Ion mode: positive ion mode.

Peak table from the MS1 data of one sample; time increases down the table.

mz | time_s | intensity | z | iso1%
182.976 | 745 | 7.3e1 | - | -
340.364 | 745 | 3.8e1 | - | -
114.970 | 745 | 1.2e1 | - | -
101.009 | 746 | 8.1e0 | - | -
261.228 | 747 | 2.1e1 | - | -
124.959 | 747 | 9.1e0 | - | -
115.967 | 748 | 3.5e1 | - | -
139.993 | 748 | 8.6e1 | - | -
112.519 | 748 | 2.8e1 | - | -
619.286 | 748 | 2.6e1 | - | -
354.934 | 748 | 4.1e0 | - | -
534.375 | 749 | 9.1e0 | - | -
112.972 | 750 | 1.2e1 | - | -
142.986 | 750 | 2.1e1 | - | -
539.427 | 750 | 1.0e1 | - | -
172.979 | 750 | 9.1e0 | - | -
114.067 | 750 | 7.1e0 | - | -
108.019 | 750 | 7.1e0 | - | -
601.480 | 750 | 4.8e0 | - | -
544.328 | 751 | 1.5e1 | - | -
110.018 | 751 | 4.5e1 | - | -
256.922 | 751 | 8.9e0 | - | -
113.968 | 752 | 4.8e1 | 1 | 15
128.958 | 752 | 2.7e1 | - | -
111.521 | 752 | 5.5e1 | - | -
149.988 | 752 | 1.8e1 | - | -
703.420 | 752 | 6.8e0 | - | -
517.380 | 753 | 4.2e1 | - | -
126.971 | 753 | 1.2e1 | - | -
562.390 | 753 | 1.0e1 | - | -
149.032 | 753 | 2.9e1 | - | -
153.966 | 753 | 1.5e1 | - | -
101.508 | 753 | 1.1e1 | - | -
114.079 | 753 | 9.1e0 | - | -
557.446 | 754 | 1.1e1 | - | -
140.957 | 754 | 2.5e1 | - | -
101.960 | 754 | 3.0e0 | - | -
524.339 | 755 | 1.3e1 | - | -
100.509 | 755 | 5.1e1 | - | -
340.361 | 755 | 4.7e1 | - | -
154.977 | 755 | 4.6e1 | - | -
241.894 | 755 | 2.3e1 | - | -
100.959 | 755 | 6.0e0 | - | -
128.955 | 756 | 2.7e1 | - | -
143.966 | 757 | 4.7e1 | - | -
117.971 | 757 | 1.4e1 | - | -
127.972 | 757 | 6.1e0 | - | -
301.153 | 757 | 4.6e1 | - | -
261.219 | 757 | 1.3e1 | - | -
126.964 | 757 | 1.2e1 | - | -
167.985 | 757 | 6.9e0 | - | -
301.147 | 758 | 3.6e1 | - | -
111.980 | 758 | 1.4e1 | - | -
108.961 | 758 | 1.2e1 | - | -
157.985 | 758 | 3.0e0 | - | -
137.972 | 758 | 2.2e1 | - | -
100.965 | 758 | 1.0e1 | - | -
141.975 | 759 | 9.7e1 | - | -
182.970 | 759 | 6.2e1 | - | -
110.021 | 759 | 4.8e1 | - | -
113.019 | 759 | 3.6e1 | - | -
224.995 | 759 | 8.6e0 | - | -
113.967 | 760 | 5.5e1 | - | -
286.924 | 760 | 9.1e0 | - | -
158.969 | 760 | 5.0e1 | - | -
469.416 | 760 | 2.6e1 | - | -
165.994 | 761 | 3.4e1 | - | -
145.958 | 761 | 2.1e1 | - | -
101.071 | 761 | 1.8e1 | - | -
125.982 | 761 | 1.3e1 | - | -
473.350 | 761 | 1.0e2 | - | -
140.998 | 761 | 3.6e1 | - | -
113.964 | 762 | 4.5e1 | - | -
112.522 | 762 | 3.0e1 | - | -
141.959 | 762 | 4.7e1 | - | -
517.372 | 762 | 4.4e1 | - | -
639.146 | 762 | 4.1e0 | - | -
139.993 | 763 | 8.6e1 | - | -
156.986 | 763 | 1.6e1 | - | -
489.153 | 763 | 6.2e0 | - | -
101.513 | 763 | 1.2e1 | - | -
170.001 | 763 | 8.1e0 | - | -
115.969 | 764 | 3.7e1 | - | -
241.888 | 764 | 2.6e1 | - | -
145.963 | 764 | 2.1e1 | - | -
302.882 | 764 | 4.1e0 | - | -
340.362 | 764 | 5.0e1 | - | -
130.972 | 764 | 1.8e1 | - | -
108.958 | 764 | 1.2e1 | - | -
176.966 | 764 | 8.1e0 | - | -
391.318 | 764 | 4.1e0 | - | -
161.965 | 764 | 4.1e0 | - | -
158.968 | 765 | 4.8e1 | - | -
335.267 | 765 | 7.4e1 | - | -
143.966 | 765 | 5.9e1 | - | -
529.255 | 765 | 2.0e1 | - | -
145.957 | 765 | 2.0e1 | - | -
102.025 | 765 | 6.1e0 | - | -
225.000 | 767 | 8.1e0 | - | -
182.970 | 767 | 6.5e1 | - | -
115.964 | 767 | 3.3e1 | - | -
112.518 | 767 | 2.7e1 | - | -
469.418 | 767 | 1.2e1 | - | -
128.953 | 768 | 2.6e1 | - | -
483.245 | 768 | 9.1e0 | - | -
100.510 | 768 | 6.2e1 | - | -
299.883 | 768 | 5.2e0 | - | -
158.964 | 769 | 5.0e1 | - | -
424.370 | 769 | 4.4e1 | - | -
111.523 | 769 | 5.7e1 | - | -
113.968 | 769 | 5.1e1 | - | -
100.014 | 769 | 2.2e1 | - | -
144.987 | 769 | 1.5e1 | - | -
556.441 | 770 | 1.8e1 | - | -
110.522 | 770 | 6.1e0 | - | -
124.964 | 770 | 1.3e1 | - | -
139.992 | 771 | 8.6e1 | - | -
143.961 | 771 | 4.3e1 | - | -
101.069 | 771 | 2.0e1 | - | -
149.996 | 771 | 8.1e0 | - | -
201.980 | 771 | 4.1e0 | - | -
100.508 | 772 | 5.2e1 | - | -
314.900 | 772 | 4.1e0 | - | -
311.267 | 772 | 3.0e0 | - | -
101.981 | 772 | 4.1e0 | - | -
165.994 | 773 | 3.6e1 | - | -
112.520 | 773 | 3.2e1 | - | -
126.969 | 773 | 1.3e1 | - | -
130.010 | 773 | 5.1e0 | - | -
110.953 | 773 | 4.3e0 | - | -
108.966 | 774 | 1.3e1 | - | -
155.972 | 774 | 8.1e0 | - | -
566.562 | 774 | 6.1e0 | - | -
184.991 | 774 | 6.9e1 | - | -
158.970 | 774 | 4.9e1 | - | -
293.892 | 774 | 6.1e0 | - | -
115.967 | 775 | 4.5e1 | - | -
117.970 | 775 | 1.9e1 | - | -
283.245 | 775 | 6.1e0 | - | -
385.299 | 776 | 1.1e2 | - | -
115.970 | 776 | 3.3e1 | - | -
137.970 | 776 | 2.4e1 | - | -
246.899 | 776 | 5.1e0 | - | -
110.022 | 776 | 4.8e1 | - | -
101.073 | 776 | 2.1e1 | - | -
144.989 | 776 | 1.8e1 | - | -
639.215 | 776 | 1.1e1 | - | -
139.040 | 776 | 7.1e0 | - | -
154.974 | 777 | 5.1e1 | - | -
178.992 | 777 | 1.3e1 | - | -
109.973 | 777 | 8.1e0 | - | -
143.965 | 778 | 6.2e1 | - | -
100.016 | 778 | 2.1e1 | - | -
108.020 | 778 | 7.6e0 | - | -
139.994 | 779 | 1.0e2 | - | -
532.398 | 780 | 2.5e1 | - | -
140.957 | 780 | 2.3e1 | - | -
334.311 | 780 | 2.0e1 | - | -
108.966 | 780 | 1.9e1 | - | -
125.978 | 780 | 1.6e1 | - | -
812.473 | 780 | 1.2e1 | - | -
101.508 | 780 | 1.1e1 | - | -
128.956 | 780 | 2.3e1 | - | -
126.970 | 780 | 1.9e1 | - | -
130.967 | 780 | 1.3e1 | - | -
115.964 | 781 | 3.2e1 | - | -
149.993 | 781 | 1.2e1 | - | -
451.371 | 782 | 9.1e0 | - | -
465.728 | 782 | 2.1e1 | - | -
100.015 | 782 | 2.0e1 | - | -
153.962 | 782 | 1.4e1 | - | -
146.994 | 782 | 5.1e0 | - | -
896.537 | 783 | 5.3e1 | - | -
113.017 | 783 | 4.3e1 | - | -
891.549 | 783 | 2.5e1 | - | -
678.472 | 783 | 1.0e1 | - | -
659.379 | 784 | 3.3e1 | - | -
114.974 | 784 | 9.1e0 | - | -
895.516 | 784 | 1.2e2 | - | -
531.410 | 784 | 1.1e2 | - | -
143.967 | 784 | 6.8e1 | - | -
890.573 | 784 | 4.8e1 | - | -
110.019 | 784 | 4.4e1 | - | -
575.403 | 784 | 3.1e1 | - | -
712.484 | 784 | 2.2e1 | - | -
319.295 | 785 | 1.7e1 | - | -
149.032 | 785 | 7.1e0 | - | -
138.982 | 785 | 1.9e1 | - | -
126.971 | 785 | 1.4e1 | - | -
711.480 | 786 | 5.1e1 | - | -
112.522 | 786 | 3.0e1 | - | -
117.956 | 786 | 1.2e1 | - | -
424.370 | 787 | 1.6e1 | - | -
100.957 | 787 | 1.1e1 | - | -
130.979 | 787 | 8.1e0 | - | -
113.966 | 788 | 3.7e1 | - | -
353.273 | 788 | 3.1e1 | - | -
423.283 | 788 | 1.5e1 | - | -
114.013 | 788 | 9.7e0 | - | -
335.266 | 789 | 3.8e1 | - | -
